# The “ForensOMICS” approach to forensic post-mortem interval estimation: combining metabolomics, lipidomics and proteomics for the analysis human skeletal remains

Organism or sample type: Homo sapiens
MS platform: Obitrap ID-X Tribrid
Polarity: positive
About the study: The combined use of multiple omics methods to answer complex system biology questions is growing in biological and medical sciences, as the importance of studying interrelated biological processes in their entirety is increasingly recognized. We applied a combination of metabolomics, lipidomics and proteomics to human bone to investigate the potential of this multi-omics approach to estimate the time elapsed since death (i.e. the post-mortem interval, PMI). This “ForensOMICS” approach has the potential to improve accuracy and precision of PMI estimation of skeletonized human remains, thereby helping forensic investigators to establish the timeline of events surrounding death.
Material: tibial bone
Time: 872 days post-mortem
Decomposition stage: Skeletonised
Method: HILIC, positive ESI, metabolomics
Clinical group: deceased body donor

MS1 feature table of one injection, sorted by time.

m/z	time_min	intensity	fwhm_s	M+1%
508.9932	0.71	1.0e5	2	-
651.1197	0.71	7.3e4	2	-
445.7893	0.71	4.8e4	5	-
784.4881	0.71	4.4e4	3	-
391.2843	0.71	4.4e4	3	-
146.1002	0.71	4.2e4	4	-
776.2303	0.71	4.2e4	3	-
186.9806	0.71	3.7e4	39	-
568.0289	0.71	3.6e4	4	-
430.2643	0.71	3.4e4	4	-
688.4827	0.71	3.3e4	8	-
665.7956	0.72	3.5e4	23	-
173.4590	0.79	2.7e5	4	-
902.1254	0.79	1.0e5	2	-
523.6692	0.79	7.6e4	5	-
494.3185	0.79	6.1e4	2	-
519.0415	0.79	5.2e4	23	-
646.9689	0.79	5.1e4	3	-
902.6266	0.79	3.6e4	13	-
716.4354	0.79	3.5e4	15	-
173.0780	0.79	3.5e4	26	-
611.7208	0.80	3.7e4	8	-
489.8061	0.80	3.3e4	19	-
640.7376	0.82	4.6e4	4	-
370.7356	0.87	3.4e4	7	-
173.4604	0.99	2.5e5	3	-
600.3818	0.99	4.7e4	5	-
370.7355	0.99	3.5e4	3	-
627.1003	1.01	3.8e4	14	-
279.1007	1.01	3.5e4	5	-
173.4574	1.02	8.2e4	4	-
842.0237	1.02	3.8e4	20	73
731.4569	1.04	1.7e5	4	-
800.0569	1.04	1.5e5	5	-
511.3263	1.04	1.1e5	5	-
843.5811	1.04	1.0e5	3	-
775.9845	1.04	8.3e4	6	-
607.7623	1.04	7.5e4	5	-
901.6228	1.04	7.4e4	4	-
464.2987	1.04	7.1e4	16	-
468.3887	1.04	6.5e4	12	-
887.6067	1.04	5.9e4	5	56
848.5141	1.04	5.7e4	5	-
666.1302	1.04	5.3e4	8	-
837.0894	1.04	4.9e4	8	-
697.4393	1.04	4.9e4	8	-
863.5347	1.04	4.6e4	8	-
626.3966	1.04	4.6e4	3	-
909.6207	1.04	4.6e4	4	-
513.3203	1.04	4.1e4	3	-
521.8277	1.04	4.0e4	7	-
564.0707	1.04	4.0e4	58	-
430.2641	1.04	3.9e4	6	-
627.4349	1.04	3.9e4	8	-
672.4098	1.04	3.6e4	5	-
342.2119	1.04	3.5e4	7	-
641.7760	1.04	3.3e4	6	-
858.6002	1.06	8.3e4	6	-
924.1376	1.06	4.6e4	9	-
789.6103	1.06	4.2e4	3	-
580.9294	1.06	3.3e4	8	-
946.1505	1.07	4.0e4	9	-
173.4597	1.23	2.3e5	2	-
130.1618	1.23	5.5e4	8	-
467.8023	1.24	3.6e4	8	-
866.0961	1.26	7.1e4	4	-
572.9320	1.26	4.6e4	18	-
269.2104	1.26	4.6e4	4	-
612.4251	1.26	3.8e4	9	-
527.4343	1.26	3.8e4	5	-
700.4255	1.26	3.7e4	6	-
392.3733	1.26	3.5e4	11	-
936.5650	1.27	3.8e4	6	-
640.4028	1.28	4.0e4	8	-
655.4129	1.28	3.4e4	10	81
173.4581	1.29	2.1e5	2	-
555.3525	1.29	1.2e5	8	-
819.5097	1.29	7.2e4	7	-
877.6627	1.29	6.7e4	5	-
261.1302	1.29	5.5e4	5	-
627.1008	1.29	5.2e4	6	-
284.2061	1.29	4.5e4	5	-
379.2485	1.29	4.4e4	5	-
600.4672	1.29	4.3e4	9	-
430.2642	1.29	3.8e4	11	-
495.8134	1.29	3.7e4	8	-
669.7545	1.29	3.7e4	4	-
611.7204	1.29	3.6e4	8	-
583.7433	1.30	4.6e4	6	-
597.0456	1.30	3.4e4	12	-
173.4616	1.31	1.1e5	6	-
489.8057	1.32	4.7e4	6	-
423.2747	1.36	8.2e4	4	-
514.3894	1.36	6.6e4	8	-
665.7951	1.36	4.6e4	2	-
173.4585	1.42	2.0e5	6	-
797.4958	1.42	9.3e4	13	-
539.7174	1.42	4.3e4	7	-
519.3759	1.42	3.8e4	6	-
467.8024	1.42	3.7e4	8	-
543.3390	1.42	3.7e4	18	-
753.9717	1.47	1.0e5	12	-
731.9587	1.47	9.2e4	10	63
771.0497	1.47	7.8e4	16	-
611.3867	1.47	7.5e4	2	-
815.0753	1.47	5.9e4	3	-
612.7594	1.47	5.6e4	2	-
880.6137	1.47	5.6e4	9	-
887.6065	1.47	5.2e4	5	-
865.5944	1.47	5.1e4	4	124
597.7496	1.47	4.9e4	4	-
602.9426	1.47	4.3e4	6	-
600.3816	1.47	4.2e4	5	-
564.0707	1.47	3.8e4	10	-
422.3835	1.47	3.8e4	10	-
735.0211	1.47	3.7e4	20	-
776.4846	1.47	3.5e4	10	-
439.3817	1.47	3.3e4	9	-
146.9799	1.48	1.9e5	28	-
539.0483	1.48	1.1e5	2	-
580.4283	1.48	1.1e5	13	-
445.2875	1.48	1.0e5	2	-
554.0580	1.48	8.8e4	10	67
607.7620	1.48	8.5e4	2	-
797.9977	1.48	6.3e4	9	-
858.6006	1.48	6.0e4	13	-
842.0229	1.48	6.0e4	3	-
651.1199	1.48	5.3e4	3	-
385.3790	1.48	4.3e4	7	-
640.4021	1.48	4.2e4	3	97
655.0779	1.48	4.1e4	7	-
173.0780	1.48	4.0e4	31	-
864.0369	1.48	3.9e4	7	-
820.5081	1.48	3.9e4	10	-
688.4333	1.48	3.8e4	12	-
885.5485	1.48	3.7e4	5	-
757.0339	1.48	3.6e4	8	-
832.5044	1.48	3.5e4	8	-
584.4717	1.48	3.4e4	16	-
580.9300	1.48	3.4e4	8	-
902.1252	1.52	8.1e4	9	-
305.1565	1.52	5.5e4	8	-
540.4458	1.52	5.0e4	10	-
965.7155	1.52	4.4e4	11	-
505.0902	1.52	4.0e4	3	-
611.7213	1.52	3.8e4	6	-
519.0416	1.52	3.8e4	10	-
158.0960	1.52	3.7e4	4	-
784.4882	1.52	3.3e4	18	-
713.0081	1.53	4.4e4	8	-
716.4356	1.54	4.1e4	9	-
902.6282	1.54	3.9e4	3	-
612.4256	1.54	3.5e4	7	-
582.3704	1.57	7.0e4	2	-
464.6329	1.57	6.4e4	2	-
999.2882	1.57	4.1e4	3	-
641.5375	1.57	4.0e4	5	-
170.0961	1.57	3.5e4	6	-
145.0967	1.58	2.9e5	3	-
925.2689	1.58	4.7e4	2	-
539.7176	1.58	4.6e4	7	-
363.3100	1.58	3.4e4	17	-
850.2491	1.59	5.2e4	3	-
834.2370	1.61	1.3e5	4	-
702.2120	1.61	1.0e5	3	33
706.4934	1.61	9.9e4	5	-
906.2574	1.61	9.4e4	5	-
701.4082	1.61	8.2e4	6	-
594.9456	1.61	7.8e4	2	-
776.2307	1.61	5.9e4	5	-
647.4560	1.62	3.9e5	6	44
666.4625	1.62	3.5e5	6	-
758.2201	1.62	2.7e5	5	-
759.2213	1.62	2.1e5	5	78
832.2386	1.62	1.5e5	5	-
833.2398	1.62	1.4e5	5	-
628.1933	1.62	8.5e4	4	-
568.3991	1.62	8.5e4	3	-
707.4930	1.62	7.9e4	6	-
982.2748	1.62	6.1e4	5	-
981.2761	1.62	6.0e4	5	-
165.8617	1.62	5.6e4	4	-
792.6037	1.63	3.3e5	7	56
750.4054	1.63	2.8e5	5	40
644.4907	1.63	2.0e5	5	-
539.3827	1.63	1.3e5	3	-
750.5203	1.63	1.2e5	5	-
814.5755	1.63	1.2e5	5	-
149.2168	1.63	1.1e5	3	-
149.2130	1.63	1.0e5	3	-
149.3245	1.63	1.0e5	3	-
907.2583	1.63	1.0e5	5	64
672.5010	1.63	9.0e4	2	-
149.3281	1.63	8.8e4	2	-
624.4167	1.63	8.6e4	4	-
165.8657	1.63	8.1e4	4	-
170.1225	1.63	7.6e4	3	-
777.2303	1.63	5.6e4	5	-
170.1183	1.63	5.3e4	4	-
643.1494	1.64	3.8e4	3	-
736.5412	1.65	1.2e5	6	59
580.4768	1.65	1.1e5	4	-
492.4263	1.65	1.1e5	2	-
550.4673	1.65	9.4e4	3	-
840.1243	1.65	8.6e4	4	-
371.1014	1.65	7.0e4	3	-
629.1943	1.65	5.0e4	3	-
683.4886	1.66	4.7e5	6	-
934.6385	1.66	3.6e5	5	65
680.5479	1.66	1.4e5	5	-
522.4358	1.66	1.3e5	4	-
663.5194	1.66	9.4e4	5	-
607.3894	1.66	7.5e4	6	-
371.3152	1.66	6.0e4	3	-
586.4373	1.67	4.8e5	5	46
475.2970	1.67	4.2e5	3	-
844.6704	1.67	3.4e5	5	50
726.5717	1.67	2.9e5	3	32
682.5455	1.67	2.6e5	3	-
563.5018	1.67	2.6e5	3	-
562.4900	1.67	2.4e5	3	-
601.4809	1.67	2.1e5	3	-
814.6613	1.67	2.1e5	3	46
770.6350	1.67	1.8e5	5	61
638.5200	1.67	1.7e5	3	-
473.3181	1.67	1.7e5	3	-
566.4611	1.67	1.7e5	3	-
682.5814	1.67	1.6e5	3	-
888.6966	1.67	1.6e5	3	-
581.5146	1.67	1.5e5	2	-
858.6871	1.67	1.3e5	3	72
872.7023	1.67	9.5e4	3	-
518.3688	1.67	8.9e4	3	-
828.6782	1.67	6.9e4	3	-
455.3712	1.68	4.4e5	2	-
499.3969	1.68	4.1e5	4	-
770.5978	1.68	3.6e5	3	44
624.5402	1.68	3.3e5	4	44
814.6236	1.68	3.0e5	5	43
830.6562	1.68	2.9e5	5	41
389.3626	1.68	2.6e5	4	-
599.4662	1.68	2.6e5	7	-
858.6493	1.68	2.6e5	5	50
551.4656	1.68	2.6e5	5	-
522.4722	1.68	2.4e5	5	-
698.5406	1.68	2.4e5	4	37
742.5665	1.68	2.3e5	6	-
649.4630	1.68	2.0e5	7	-
533.4553	1.68	2.0e5	4	-
654.5166	1.68	1.9e5	5	-
478.4462	1.68	1.9e5	4	-
726.6089	1.68	1.9e5	3	-
597.4495	1.68	1.7e5	4	-
535.4710	1.68	1.6e5	2	-
603.4967	1.68	1.5e5	2	-
403.2327	1.68	1.5e5	2	-
477.4146	1.68	1.4e5	2	-
118.0859	1.68	1.3e5	3	-
874.6830	1.68	1.3e5	4	-
839.6245	1.68	1.0e5	3	-
474.3135	1.68	1.0e5	2	-
668.5306	1.68	9.7e4	4	-
932.7241	1.68	9.7e4	2	-
442.3888	1.68	6.9e4	3	-
868.6448	1.68	6.6e4	6	-
305.1568	1.68	6.3e4	2	-
531.4405	1.69	1.5e5	4	-
406.3890	1.69	1.0e5	4	-
149.0230	1.70	2.5e5	4	-
593.4965	1.70	2.0e5	2	-
594.5071	1.70	1.6e5	4	-
420.4047	1.71	4.8e5	5	27
526.3938	1.71	1.8e5	3	84
563.4280	1.71	1.8e5	3	-
991.7312	1.71	1.8e5	5	-
477.3933	1.71	9.4e4	2	-
405.3574	1.73	4.1e5	5	-
946.7024	1.73	2.7e5	5	-
830.6178	1.73	2.3e5	5	-
548.4069	1.73	1.6e5	5	-
714.5717	1.74	4.8e5	7	-
226.1797	1.74	4.8e5	5	-
354.2844	1.74	4.7e5	4	-
554.4619	1.74	4.6e5	5	-
592.4333	1.74	4.4e5	6	60
530.3469	1.74	4.3e5	5	-
622.4673	1.74	4.3e5	6	-
600.4823	1.74	4.2e5	5	-
398.3267	1.74	4.2e5	3	-
564.4619	1.74	4.1e5	4	-
384.3476	1.74	4.1e5	2	-
391.3423	1.74	3.8e5	3	-
347.3154	1.74	3.5e5	4	-
209.1532	1.74	3.5e5	4	-
918.6700	1.74	3.1e5	3	-
711.5033	1.74	3.1e5	9	-
598.4662	1.74	3.1e5	5	-
724.5112	1.74	3.0e5	8	-
364.3420	1.74	2.9e5	4	-
466.3521	1.74	2.9e5	4	-
521.4188	1.74	2.7e5	5	-
990.7281	1.74	2.6e5	5	-
351.1798	1.74	2.6e5	3	-
383.3153	1.74	2.5e5	3	-
493.3883	1.74	2.5e5	4	-
523.4354	1.74	2.5e5	6	-
578.4164	1.74	2.4e5	5	-
758.5973	1.74	2.4e5	5	-
786.5919	1.74	2.2e5	5	-
399.2507	1.74	2.1e5	4	-
657.4739	1.74	2.1e5	13	-
902.6752	1.74	2.0e5	5	-
645.4331	1.74	1.7e5	6	-
271.2263	1.74	1.6e5	4	-
778.0445	1.74	1.6e5	6	-
349.1986	1.75	4.8e5	2	-
376.2846	1.75	4.7e5	6	-
471.3670	1.75	4.6e5	6	-
171.1012	1.75	4.5e5	9	-
641.4805	1.75	4.5e5	10	-
133.1009	1.75	4.1e5	4	-
307.2627	1.75	3.9e5	3	-
600.4284	1.75	3.9e5	7	-
658.9747	1.75	3.8e5	6	-
189.1118	1.75	3.7e5	7	-
161.1322	1.75	3.7e5	3	-
384.3110	1.75	3.7e5	2	-
410.3265	1.75	3.6e5	2	-
644.4559	1.75	3.5e5	6	-
154.1224	1.75	3.3e5	3	-
457.3510	1.75	3.3e5	5	-
570.4196	1.75	3.3e5	9	-
378.3578	1.75	3.3e5	5	-
377.3050	1.75	3.2e5	4	-
379.3209	1.75	3.1e5	4	-
347.2578	1.75	3.1e5	3	-
680.9875	1.75	3.1e5	5	-
395.3156	1.75	3.1e5	3	-
689.9925	1.75	3.0e5	4	-
408.3106	1.75	3.0e5	6	-
305.2681	1.75	2.8e5	4	-
542.4044	1.75	2.8e5	8	-
776.4726	1.75	2.7e5	5	-
365.3052	1.75	2.7e5	4	-
813.5722	1.75	2.7e5	5	90
421.3524	1.75	2.6e5	3	-
282.2503	1.75	2.6e5	4	-
622.4409	1.75	2.6e5	9	-
243.2101	1.75	2.5e5	5	-
495.4042	1.75	2.5e5	5	-
390.3000	1.75	2.5e5	5	-
370.3319	1.75	2.4e5	3	-
452.3577	1.75	2.4e5	3	-
413.3246	1.75	2.3e5	3	-
173.1321	1.75	2.3e5	4	-
962.6976	1.75	2.2e5	5	86
475.3782	1.75	2.2e5	4	-
726.5226	1.75	2.1e5	3	-
732.4474	1.75	2.0e5	5	-
548.4378	1.75	1.7e5	4	-
463.3414	1.75	1.7e5	5	-
528.3887	1.75	1.6e5	4	-
703.0011	1.76	2.8e5	6	-
584.3577	1.76	2.5e5	3	-
419.3150	1.76	2.4e5	5	-
835.5843	1.76	2.3e5	5	92
338.2684	1.78	4.7e5	6	-
197.1169	1.78	4.7e5	6	-
395.3561	1.78	3.5e5	4	-
820.4992	1.78	2.6e5	5	-
639.4640	1.78	1.9e5	6	-
328.3205	1.79	4.5e5	4	-
350.2665	1.79	4.3e5	5	-
611.4859	1.79	4.3e5	7	-
514.3731	1.79	4.1e5	6	-
394.2949	1.79	3.9e5	8	-
628.3832	1.79	3.9e5	5	-
606.4421	1.79	3.4e5	9	-
370.2954	1.79	3.0e5	9	-
584.4345	1.79	2.9e5	4	-
336.2527	1.79	2.7e5	6	-
435.3464	1.79	2.6e5	6	-
442.3529	1.79	2.4e5	9	-
604.4560	1.80	4.8e5	7	-
439.3416	1.80	4.8e5	7	-
444.3319	1.80	4.6e5	9	-
307.1891	1.80	4.3e5	10	-
546.3993	1.80	4.2e5	4	-
356.3157	1.80	4.1e5	7	-
606.4720	1.80	4.1e5	9	-
300.2891	1.80	4.1e5	3	-
458.3484	1.80	3.9e5	4	-
486.3793	1.80	3.6e5	9	-
864.5236	1.80	3.5e5	5	48
620.4504	1.80	3.4e5	9	-
296.2578	1.80	3.3e5	4	-
330.2037	1.80	3.2e5	2	-
351.1930	1.80	3.1e5	3	-
334.2369	1.80	3.1e5	6	-
618.4352	1.80	3.1e5	9	-
